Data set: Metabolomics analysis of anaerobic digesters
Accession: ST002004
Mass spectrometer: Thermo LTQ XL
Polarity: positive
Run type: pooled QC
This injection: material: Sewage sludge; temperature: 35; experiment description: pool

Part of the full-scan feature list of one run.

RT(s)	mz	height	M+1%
1123	98.975	1.3e4	-
1124	192.141	4.7e4	-
1124	112.895	2.4e4	-
1124	208.990	1.3e4	-
1124	104.107	1.2e4	-
1124	207.159	1.2e4	-
1124	611.354	1.1e4	-
1124	141.005	1.1e4	-
1124	406.202	9.2e3	-
1125	164.115	2.3e4	-
1125	480.279	1.0e4	-
1125	202.027	9.6e3	-
1125	199.180	8.4e3	-
1126	344.166	1.4e4	-
1126	398.002	7.8e3	-
1126	165.109	2.1e5	-
1127	140.001	3.4e5	-
1127	117.113	1.3e4	-
1127	167.110	8.7e3	-
1127	59.067	8.6e3	-
1128	325.072	1.7e4	-
1128	158.986	1.4e4	-
1128	167.963	1.4e4	-
1129	286.106	1.6e4	-
1129	184.045	1.5e4	-
1129	96.922	1.2e4	-
1129	164.079	1.2e4	-
1129	305.157	9.9e3	-
1129	219.036	8.2e3	-
1129	168.122	7.6e3	-
1130	74.096	1.2e5	-
1130	220.021	1.2e4	-
1131	104.992	1.6e4	-
1131	83.060	1.1e4	-
1132	164.119	1.3e4	-
1133	287.116	9.9e4	-
1133	81.987	3.0e4	-
1133	80.993	1.2e4	-
1133	306.263	1.0e4	-
1134	112.896	1.8e4	-
1134	104.107	1.0e4	-
1134	384.081	1.7e4	-
1134	316.001	1.0e4	-
1134	398.001	9.1e3	-
1135	183.047	1.9e4	-
1135	261.131	9.5e3	-
1135	358.367	8.9e3	-
1136	611.354	9.0e3	-
1137	104.992	1.3e4	-
1137	117.113	1.2e4	-
1137	524.305	8.5e3	-
1138	146.094	2.2e4	-
1138	267.171	9.5e3	-
1139	153.090	9.0e3	-
1140	164.106	5.4e4	-
1140	480.279	1.2e4	-
1140	241.528	1.0e4	-
1140	309.098	8.8e3	-
1142	64.015	4.2e5	-
1142	140.001	2.8e5	-
1142	151.096	1.2e4	-
1142	302.304	7.7e3	-
1142	305.156	7.7e3	-
1142	268.103	1.4e4	-
1142	131.162	9.4e3	-
1143	64.015	3.9e5	-
1143	98.975	1.7e4	-
1143	326.067	1.4e4	-
1143	202.027	1.1e4	-
1143	172.152	8.9e3	-
1144	286.108	1.9e4	-
1144	286.106	1.5e4	-
1144	406.202	9.6e3	-
1144	167.109	8.1e3	-
1146	165.109	1.9e5	-
1146	241.050	9.0e3	-
1146	168.122	8.7e3	-
1147	130.158	9.6e4	-
1147	287.116	8.8e4	-
1147	286.118	3.3e4	-
1147	200.019	1.3e4	-
1148	64.015	4.1e5	-
1148	286.107	1.3e4	-
1148	207.159	9.1e3	-
1148	114.892	8.3e3	-
1149	420.280	8.9e3	-
1150	96.921	1.3e4	-
1150	325.072	1.3e4	-
1150	98.975	1.1e4	-
1151	112.895	2.0e4	-
1151	114.091	1.4e4	-
1151	198.950	9.6e3	-
1151	200.027	1.3e4	-
1151	82.970	1.3e4	-
1151	114.893	1.1e4	-
1151	459.350	1.0e4	-
1151	158.985	9.3e3	-
1152	200.026	2.0e4	-
1152	167.963	1.1e4	-
1153	164.103	2.2e4	-
1153	286.121	1.7e4	-
1153	200.020	1.4e4	-
1153	60.045	1.2e4	-
1153	241.528	8.6e3	-
1154	463.306	1.0e4	-
1155	74.096	1.3e5	-
1155	98.975	1.4e4	-
1155	199.001	8.6e3	-
1158	124.095	1.8e4	-
1158	146.094	1.5e4	-
1159	181.028	2.9e5	-
1159	146.099	9.3e3	-
1160	105.042	1.9e4	-
1160	151.096	8.5e3	-
1160	146.095	8.2e3	-
1160	288.117	1.2e4	-
1161	207.159	9.6e3	-
1162	391.284	1.3e4	-
1163	286.106	1.5e4	-
1163	87.091	1.0e4	-
1163	60.057	9.8e3	-
1163	398.001	9.0e3	-
1164	164.106	5.6e4	-
1165	164.114	4.4e4	-
1166	165.109	2.1e5	-
1166	81.987	3.0e4	-
1166	114.091	1.8e4	-
1166	124.086	9.7e3	-
1167	164.115	2.5e4	-
1167	286.107	1.8e4	-
1167	268.102	1.4e4	-
1167	163.132	7.9e3	-
1169	218.996	2.0e4	-
1169	325.072	1.9e4	-
1169	104.992	1.7e4	-
1169	77.071	1.7e4	-
1169	140.001	2.7e5	-
1170	112.895	1.8e4	-
1170	200.018	1.0e4	-
1170	289.112	7.9e3	-
1171	64.015	4.0e5	-
1171	120.966	4.0e4	-
1171	267.171	8.1e3	-
1172	178.125	2.5e4	-
1172	98.975	1.3e4	-
1172	503.376	8.1e3	-
1174	325.072	1.9e4	-
1174	256.949	8.5e3	-
1174	436.254	8.3e3	-
1175	158.984	1.0e4	-
1175	168.122	9.4e3	-
1175	109.076	8.0e3	-
1175	184.045	7.8e3	-
1175	321.130	7.8e3	-
1176	183.047	1.2e4	-
1176	200.018	1.0e4	-
1177	398.001	1.2e4	-
1177	164.121	1.0e4	-
1177	200.027	9.4e3	-
1177	164.119	1.3e4	-
1177	326.067	1.3e4	-
1177	165.115	1.2e4	-
1177	81.044	8.0e3	-
1178	164.103	2.6e4	-
1178	164.140	1.4e4	-
1178	166.116	8.7e3	-
1178	406.202	8.1e3	-
1179	268.102	1.4e4	-
1179	104.107	1.2e4	-
1179	330.336	8.9e3	-
1179	611.354	7.9e3	-
1180	316.001	9.4e3	-
1180	61.047	9.3e3	-
1180	208.990	7.9e3	-
1181	74.096	1.0e5	-
1181	81.987	3.0e4	-
1181	166.112	1.3e4	-
1181	83.060	1.3e4	-
1181	195.122	7.7e3	-
1182	118.086	2.4e4	-
1182	306.263	9.5e3	-
1183	105.042	1.5e4	-
1183	124.086	1.0e4	-
1183	114.892	1.0e4	-
1183	202.027	8.6e3	-
1183	131.162	8.3e3	-
1183	185.021	7.7e3	-
1184	64.015	4.0e5	-
1184	146.093	2.0e4	-
1184	302.305	1.3e4	-
1184	207.159	9.8e3	-
1184	199.180	9.1e3	-
1184	59.073	8.7e3	-
1185	164.103	2.3e4	-
1185	411.321	9.0e3	-
1185	167.110	8.0e3	-
1185	241.528	7.9e3	-
1186	117.113	1.2e4	-
1186	146.980	1.2e4	-
1186	139.991	8.4e3	-
1187	164.106	5.8e4	-
1187	213.934	8.5e3	-
1188	74.096	1.0e5	-
1188	164.139	1.1e4	-
1189	155.154	8.3e3	-
1190	64.015	4.1e5	-
1190	81.987	3.0e4	-
1190	316.001	8.3e3	-
1191	112.895	2.0e4	-
1191	98.975	1.2e4	-
1192	325.072	1.6e4	-
1192	158.986	8.8e3	-
1192	208.990	7.7e3	-
1193	326.067	1.1e4	-
1194	146.094	1.6e4	-
1194	289.113	8.3e3	-
1195	286.119	2.8e4	-
1196	83.060	8.2e3	-
1197	109.076	8.4e3	-
1197	194.630	7.7e3	-
1198	112.895	2.6e4	-
1199	165.109	2.5e5	-
1199	140.001	2.4e5	-
1202	64.015	3.6e5	-
1202	167.110	7.9e3	-
1203	287.116	1.1e5	-
1203	414.952	1.0e4	-
1203	294.929	9.7e3	-
1204	261.130	8.8e3	-
1204	382.028	8.7e3	-
1204	206.991	8.5e3	-
1204	79.990	7.8e3	-
1205	164.106	7.3e4	-
1205	286.106	1.6e4	-
1205	141.004	8.9e3	-
1206	328.321	8.8e3	-
1207	268.097	2.8e4	-
1207	306.263	8.0e3	-
1209	81.987	3.8e4	-
1209	309.098	8.0e3	-
1210	124.094	2.3e4	-
1210	146.093	1.5e4	-
1210	151.096	1.1e4	-
1211	64.015	3.7e5	2
1211	165.115	1.5e4	-
1211	326.067	1.2e4	-
1211	105.042	9.8e3	-
1211	480.279	9.5e3	-
1211	267.171	8.5e3	-
1212	164.140	1.4e4	-
1212	80.993	1.1e4	-
1212	87.091	8.1e3	-
1215	114.091	1.8e4	-
1215	212.086	9.6e3	-
1215	289.112	8.5e3	-
1215	524.305	8.2e3	-
1215	590.425	7.8e3	-
1216	206.991	9.8e3	-
1217	81.987	2.8e4	-
1218	104.107	1.0e4	-
1219	81.044	9.0e3	-
1221	64.015	3.3e5	-
1221	77.071	1.5e4	-
1222	411.321	1.4e4	-
1223	64.015	3.6e5	-
1223	286.106	1.8e4	-
1223	286.122	1.3e4	-
1223	167.964	1.2e4	-
1223	459.351	9.0e3	-
1224	200.026	1.4e4	-
1225	146.093	1.6e4	-
1225	204.141	1.0e4	-
1226	124.095	1.1e4	-
1227	326.067	9.7e3	-
1230	207.158	1.0e4	-
1230	306.264	9.0e3	-
1230	287.116	1.2e5	-
1230	164.107	6.6e4	-
1230	124.086	7.8e3	-
1232	81.987	2.7e4	-
1235	165.109	2.8e5	-
1235	141.005	7.9e3	-
1236	69.044	8.4e3	-
1237	181.028	2.3e5	-
1237	164.049	1.7e4	-
1237	98.975	9.1e3	-
1237	117.113	9.0e3	-
1238	158.984	7.9e3	-
1238	83.060	7.7e3	-
1239	64.015	3.6e5	-
1239	165.109	2.6e5	-
1239	241.049	1.2e4	-
1240	146.094	1.3e4	-
1240	167.110	1.2e4	-
1240	326.066	1.2e4	-
1240	199.180	9.6e3	-
1240	166.116	8.3e3	-
1240	372.347	9.3e3	-
1240	356.351	8.3e3	-
1240	105.042	8.2e3	-
1242	164.106	6.3e4	-
1242	213.934	8.5e3	-
1242	194.117	8.3e3	-
1243	212.086	9.2e3	-
1244	139.990	1.0e4	-
1245	165.109	2.7e5	-
1245	120.966	2.5e4	-
1245	325.073	1.7e4	-
1245	268.097	1.6e4	-
1245	114.091	1.3e4	-
1246	200.026	1.2e4	-
1246	123.092	1.1e4	-
1246	165.965	9.6e3	-
1246	459.350	8.3e3	-
1248	77.071	1.2e4	-
1248	146.094	1.0e4	-
1249	288.117	1.1e4	-
1251	178.125	2.5e4	-
1251	326.066	1.4e4	-
1251	247.209	9.1e3	-
1251	158.985	7.9e3	-
1251	123.089	7.6e3	-
1252	64.015	3.4e5	-
1252	287.116	1.2e5	-
1252	192.141	5.0e4	12
1252	325.072	1.2e4	-
1253	165.109	2.9e5	-
1253	146.093	2.2e4	-
1253	112.896	1.9e4	-
1256	120.966	2.0e4	-
1257	286.121	1.7e4	-
1258	268.103	1.4e4	-
1258	61.047	9.1e3	-
1258	199.180	8.2e3	-
1258	306.263	9.9e3	-
1259	64.015	3.2e5	-
1259	268.098	1.9e4	-
1259	242.087	1.3e4	-
1259	131.162	7.8e3	-
1261	123.091	3.6e5	-
1261	218.996	9.5e3	-
1261	164.090	8.2e3	-
1263	140.001	1.6e5	-
1264	326.068	1.4e4	-
1266	165.109	2.9e5	-
1267	268.096	1.9e4	-
1267	286.108	1.6e4	-
1267	60.057	8.2e3	-
1267	372.346	7.6e3	-
1267	503.376	9.7e3	-
1267	243.287	8.0e3	-
1270	459.350	8.5e3	-
1271	146.094	2.1e4	-
1271	328.321	8.7e3	-
1271	165.965	8.6e3	-
1271	590.424	8.4e3	-
1271	480.280	8.4e3	-
1271	138.938	8.1e3	-
1271	267.171	7.7e3	-
1273	114.091	1.2e4	-
1273	151.096	1.0e4	-
1274	112.896	1.9e4	-
1274	204.141	1.3e4	-
1274	260.043	9.9e3	-
1276	167.110	9.9e3	-
1277	172.152	8.1e3	-
1278	194.633	7.7e3	-
1279	118.086	4.1e4	-
1279	277.104	8.9e3	-
1281	88.075	6.7e4	-
1281	104.992	1.1e4	-
1282	64.015	3.4e5	-
1282	165.109	3.1e5	-
1282	325.072	1.9e4	-
1282	155.154	8.6e3	-
1282	104.992	8.4e3	-
1283	166.116	8.2e3	-
1284	81.987	2.9e4	-
1284	117.113	2.9e4	-
1284	83.060	1.1e4	-
1284	278.955	7.9e3	-
1286	199.180	1.2e4	-
1286	482.404	8.5e3	-
1286	241.049	8.2e3	-
1287	81.044	1.0e4	-
1288	287.116	1.2e5	-
1288	118.086	5.0e4	-
1288	166.114	1.9e4	-
1288	114.091	1.5e4	-
1288	382.028	1.3e4	-
1289	206.992	8.8e3	-
1289	165.965	8.3e3	-
1289	247.209	7.9e3	-
1291	104.107	1.1e4	-
1291	459.350	8.5e3	-
1292	164.106	6.3e4	-
1292	59.059	1.8e4	-
1292	325.072	1.3e4	-
1295	64.015	3.2e5	-
1295	164.115	2.6e4	-
